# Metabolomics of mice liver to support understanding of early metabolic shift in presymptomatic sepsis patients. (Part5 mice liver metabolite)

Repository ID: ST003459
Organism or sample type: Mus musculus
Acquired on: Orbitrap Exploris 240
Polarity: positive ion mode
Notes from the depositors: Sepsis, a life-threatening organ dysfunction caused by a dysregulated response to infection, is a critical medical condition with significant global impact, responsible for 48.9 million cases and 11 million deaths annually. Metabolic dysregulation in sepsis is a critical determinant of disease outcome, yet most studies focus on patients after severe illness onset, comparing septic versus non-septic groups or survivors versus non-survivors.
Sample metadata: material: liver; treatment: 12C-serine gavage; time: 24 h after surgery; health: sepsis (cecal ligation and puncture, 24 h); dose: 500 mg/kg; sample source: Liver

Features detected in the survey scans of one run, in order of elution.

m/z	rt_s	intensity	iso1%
163.060	190	1.6e5	-
217.068	190	1.1e5	-
135.969	191	4.4e5	-
162.076	191	1.4e5	-
464.722	193	5.7e4	-
74.096	196	2.3e5	-
244.093	200	5.2e5	9
139.050	200	1.7e5	-
252.897	201	7.2e4	-
90.948	202	8.0e4	-
282.883	205	1.2e5	-
119.959	205	1.2e5	-
470.812	205	6.3e4	-
79.956	207	1.1e5	-
80.049	209	5.3e5	-
264.873	211	3.1e5	-
484.828	211	1.3e5	-
136.953	211	7.4e4	-
87.968	211	5.6e4	-
107.070	214	1.5e5	-
190.071	217	2.7e5	7
130.050	217	2.2e5	5
172.060	217	1.4e5	10
84.044	219	1.9e5	-
136.062	220	1.3e5	-
318.792	222	6.8e4	-
467.801	222	6.0e4	-
363.790	222	5.8e4	-
263.889	223	2.6e5	-
281.899	225	9.6e4	-
246.145	226	5.9e4	-
116.107	230	2.0e5	7
232.027	230	6.3e4	-
137.970	231	8.2e4	-
84.044	232	1.9e5	-
134.961	232	9.3e4	-
80.050	233	5.0e5	-
246.862	233	5.5e4	-
218.139	234	2.0e5	11
176.972	235	2.2e5	-
175.988	239	5.9e4	-
84.044	241	1.6e5	-
360.025	241	6.3e4	-
359.041	241	5.9e4	-
242.089	241	3.9e5	7
97.163	241	2.7e5	-
73.969	241	2.6e5	-
477.391	241	8.1e4	-
382.239	241	5.9e4	-
287.087	241	5.8e4	-
164.147	241	5.3e4	-
241.083	242	6.8e4	-
189.123	242	5.5e4	-
140.152	244	1.7e5	-
94.147	244	8.9e4	-
260.172	244	6.8e4	-
168.066	246	1.4e5	-
150.055	247	1.4e5	9
462.825	247	9.5e4	-
163.940	247	8.8e4	-
201.087	248	7.4e4	-
69.045	250	5.1e5	-
162.956	250	2.2e5	-
252.144	250	9.4e4	-
232.027	251	2.1e5	8
90.972	252	1.2e5	-
74.096	253	3.7e5	-
148.977	253	1.9e5	-
118.966	253	1.8e5	-
485.811	253	5.7e4	-
119.959	254	1.4e5	-
470.812	254	6.8e4	-
103.050	254	6.6e4	-
367.143	254	6.0e4	-
254.139	255	1.1e5	-
322.879	255	6.7e4	-
74.096	256	4.1e5	-
73.969	256	2.8e5	-
295.066	257	4.8e5	-
138.043	257	4.7e5	8
175.002	257	2.9e5	-
90.055	257	1.8e5	-
132.065	257	9.5e4	-
236.971	257	8.6e4	-
382.901	257	5.9e4	-
335.006	257	6.6e5	9
69.045	257	4.6e5	-
84.044	258	2.1e5	-
119.959	258	1.5e5	-
215.994	259	1.7e5	-
288.203	259	1.4e5	-
217.992	259	8.9e4	-
216.978	259	6.8e4	-
181.026	260	2.3e5	-
75.044	261	8.6e4	-
119.070	261	6.7e4	-
462.825	261	5.5e4	-
189.073	262	4.8e5	7
152.107	262	4.6e5	9
146.118	262	4.1e5	8
262.129	263	1.7e5	-
202.071	263	9.1e4	-
74.096	264	3.0e5	-
226.082	264	1.5e5	-
228.098	264	8.0e4	-
295.891	264	6.3e4	-
162.058	264	6.1e4	-
182.081	264	4.3e5	11
165.055	264	2.0e5	-
219.134	264	1.5e5	-
136.076	264	9.8e4	-
431.819	265	6.8e4	23
288.203	266	4.9e5	-
338.182	266	1.5e5	-
220.097	266	1.4e5	-
89.964	267	4.3e5	-
484.828	267	8.7e4	-
202.119	268	2.9e5	9
221.095	268	1.6e5	-
176.128	268	7.1e4	-
79.956	268	6.7e4	-
269.161	268	6.2e4	-
126.066	269	5.7e5	-
204.087	269	2.2e5	-
236.113	269	1.4e5	-
186.076	269	8.9e4	-
74.060	269	2.5e5	-
306.155	271	6.4e5	-
667.078	271	1.9e5	-
308.081	271	1.5e5	-
102.091	271	9.2e4	-
130.050	271	7.2e4	-
204.979	271	5.9e4	-
371.113	272	3.1e5	-
73.969	272	2.1e5	-
511.200	272	5.5e4	-
187.108	273	1.2e5	-
102.128	273	9.0e4	-
381.159	273	8.0e4	-
247.129	273	5.8e4	-
175.023	274	2.6e5	-
252.965	274	1.5e5	-
276.101	274	1.2e5	-
154.025	274	1.1e5	-
352.890	274	6.6e4	-
260.160	275	1.8e5	-
175.108	276	2.2e5	-
344.147	276	1.9e5	-
104.071	276	1.5e5	-
114.066	276	8.1e4	-
69.045	276	4.6e5	-
283.033	276	3.1e5	-
74.096	276	3.0e5	-
345.002	276	2.2e5	-
133.050	276	2.1e5	-
306.155	276	1.7e5	-
444.926	276	1.6e5	-
233.150	276	1.5e5	-
118.123	276	1.2e5	-
154.123	276	1.0e5	-
292.175	276	6.8e4	-
97.028	276	5.9e4	-
241.128	276	5.7e4	-
172.146	276	5.5e4	-
350.181	277	2.0e5	13
221.096	277	9.1e4	-
86.060	279	2.0e5	-
338.182	279	1.5e5	-
338.075	280	3.7e5	-
196.181	280	2.2e5	-
210.112	280	1.7e5	15
96.044	280	1.6e5	-
136.062	280	1.0e5	-
89.964	281	3.7e5	-
260.160	281	3.5e5	-
485.811	281	6.3e4	-
327.682	282	1.4e5	-
202.004	283	2.5e5	-
74.096	284	3.2e5	-
145.050	284	1.5e5	-
204.002	284	1.1e5	-
79.042	284	1.1e5	-
159.013	284	1.1e5	-
114.066	284	1.0e5	-
215.139	284	8.7e4	-
368.910	284	6.3e4	-
250.144	284	1.6e5	17
252.123	284	1.6e5	-
233.150	285	3.1e5	-
294.181	285	1.7e5	-
172.170	285	7.6e4	-
135.044	285	6.2e4	-
84.044	286	1.9e5	-
211.033	286	2.3e5	-
300.084	287	1.7e5	-
166.072	287	1.5e5	-
139.050	287	8.2e4	-
303.145	287	7.0e4	-
97.028	289	1.3e5	-
72.044	289	8.1e4	-
126.066	289	6.0e4	-
288.203	289	3.8e5	10
236.128	289	3.2e5	15
229.155	289	1.4e5	-
69.045	290	4.7e5	-
245.161	290	2.4e5	-
276.144	291	6.6e5	-
156.138	291	1.5e5	-
217.068	291	1.1e5	-
238.093	291	1.4e5	-
177.076	291	8.4e4	-
212.206	294	7.6e4	-
484.828	294	6.2e4	-
271.065	294	6.7e5	-
217.057	294	3.6e5	-
174.051	294	2.7e5	-
254.038	294	2.0e5	-
287.039	294	1.7e5	-
217.118	294	1.3e5	-
196.097	294	6.8e4	-
164.057	295	3.0e5	-
165.041	295	2.1e5	-
261.144	295	1.7e5	-
168.066	296	3.3e5	-
117.055	296	1.2e5	-
238.144	297	3.0e5	-
74.060	298	2.5e5	-
178.123	298	1.1e5	-
74.096	299	3.0e5	-
114.066	299	8.0e4	-
478.108	300	1.8e5	-
385.129	300	1.3e5	-
203.139	300	3.6e5	-
139.050	300	3.3e5	-
288.203	301	4.2e5	-
268.104	301	2.7e5	-
147.047	301	1.5e5	-
164.074	301	9.1e4	-
247.111	302	2.5e5	-
261.144	302	2.8e5	-
282.170	302	6.5e4	-
138.043	303	4.3e5	-
599.090	303	4.3e5	22
369.013	303	3.2e5	-
322.187	303	3.1e5	-
313.126	303	2.9e5	-
199.128	303	8.4e4	-
310.176	304	3.3e5	14
74.096	304	3.2e5	-
159.028	304	1.0e5	-
129.055	304	7.7e4	-
201.123	304	6.5e4	-
348.036	305	1.5e5	-
245.100	306	4.7e5	10
222.079	306	2.0e5	-
284.099	307	1.1e5	-
152.057	307	8.2e4	-
189.123	307	6.9e4	-
246.206	307	6.5e4	-
89.060	308	5.6e5	4
203.139	308	3.4e5	-
86.096	308	1.4e5	-
204.087	308	7.6e4	-
401.214	308	6.8e4	-
173.078	309	1.3e5	-
168.123	309	1.0e5	-
187.144	309	9.3e4	-
347.229	309	8.6e4	-
133.086	309	9.8e4	-
484.828	309	5.7e4	-
485.811	310	5.4e4	-
159.029	311	4.5e5	-
293.113	311	3.6e5	-
259.079	311	1.2e5	-
219.086	311	9.5e4	-
201.076	311	8.2e4	-
254.123	311	5.5e4	-
243.183	311	3.4e5	29
275.075	311	3.0e5	-
236.128	311	2.9e5	14
166.050	311	2.3e5	-
271.093	311	1.5e5	-
291.049	311	8.2e4	-
99.044	312	2.6e5	-
244.191	314	3.5e5	-
310.140	314	1.5e5	-
79.956	314	5.4e4	-
160.076	315	5.4e5	-
189.123	315	5.1e5	-
72.081	315	1.3e5	-
211.105	315	7.2e4	-
177.102	315	7.1e4	-
69.034	315	7.0e4	-
152.057	316	1.5e5	-
548.803	316	1.2e5	57
165.031	317	2.7e5	-
219.134	317	1.0e5	-
431.819	317	5.7e4	-
253.118	318	1.7e5	-
359.240	318	1.1e5	-
240.144	318	1.0e5	-
131.070	318	1.0e5	-
149.081	318	7.4e4	-
235.111	319	1.3e5	-
217.155	319	3.6e5	-
302.196	320	1.5e5	-
122.096	320	8.5e4	-
323.039	321	5.8e5	10
133.050	321	3.1e5	-
154.025	321	1.5e5	-
136.014	321	1.3e5	-
364.031	321	9.5e4	-
329.120	321	9.3e4	-
115.039	321	9.2e4	-
316.125	321	8.3e4	-
149.961	322	9.7e4	-
201.123	322	6.4e4	-
440.176	322	1.1e5	-
276.180	323	6.6e5	-
69.045	323	5.2e5	-
250.144	323	2.7e5	17
276.108	323	1.6e5	-
136.062	323	1.3e5	-
172.097	323	8.4e4	-
332.170	323	6.3e4	-
190.107	323	5.7e4	-
230.139	324	1.3e5	-
150.055	324	8.6e4	-
146.081	326	2.2e5	-
144.066	326	2.1e5	-
76.039	326	2.1e5	-
267.134	326	1.4e5	-
167.082	327	8.2e4	-
298.115	327	8.0e4	-
334.186	327	6.4e5	16
164.074	327	3.3e5	-
88.076	327	3.0e5	-
104.053	327	9.5e4	-
147.047	327	9.5e4	-
494.746	327	6.6e4	52
144.138	328	1.3e5	-
252.109	329	3.4e5	-
74.096	329	3.3e5	-
239.149	329	2.4e5	-
256.175	329	1.5e5	-
267.098	330	2.2e5	-
664.172	331	4.4e5	26
291.064	331	1.3e5	-
296.043	331	9.9e4	-
130.138	331	8.6e4	-
674.239	331	8.6e4	-
212.092	331	7.3e4	-
519.916	331	5.9e4	-
272.066	331	5.8e4	-
573.306	331	6.3e5	-
156.104	331	6.1e5	-
401.185	331	6.0e5	21
746.435	331	5.1e5	-
137.087	331	4.5e5	-
126.118	331	4.3e5	-
347.266	331	3.6e5	-
484.756	331	2.9e5	64
596.295	331	2.8e5	-
175.134	331	2.6e5	-
138.093	331	2.6e5	-
109.092	331	1.9e5	-
595.288	331	1.8e5	-
446.182	331	1.7e5	-
258.089	331	1.5e5	-
423.167	331	1.4e5	-
195.112	331	1.2e5	-
400.178	331	1.1e5	-
129.128	331	1.1e5	-
136.081	331	1.0e5	-
215.139	331	9.7e4	-
155.097	331	9.2e4	-
315.064	331	8.6e4	-
108.086	331	8.4e4	-
110.098	331	7.9e4	-
113.087	331	7.7e4	-
406.012	331	6.5e4	-
231.134	331	6.3e4	-
340.221	331	6.2e4	-
305.080	331	6.1e4	-
218.101	331	5.5e4	-
221.095	332	3.3e5	-
265.080	332	2.9e5	-
359.240	332	1.8e5	-
172.124	332	1.2e5	-
273.054	332	9.3e4	-
391.996	332	8.6e4	-
175.036	332	5.4e4	-
322.187	333	4.3e5	-
567.877	333	3.1e5	46
378.920	333	8.9e4	92
334.186	333	4.1e5	-
209.102	333	3.0e5	11
233.150	333	1.4e5	-
163.097	333	9.6e4	-
191.091	333	6.4e4	-
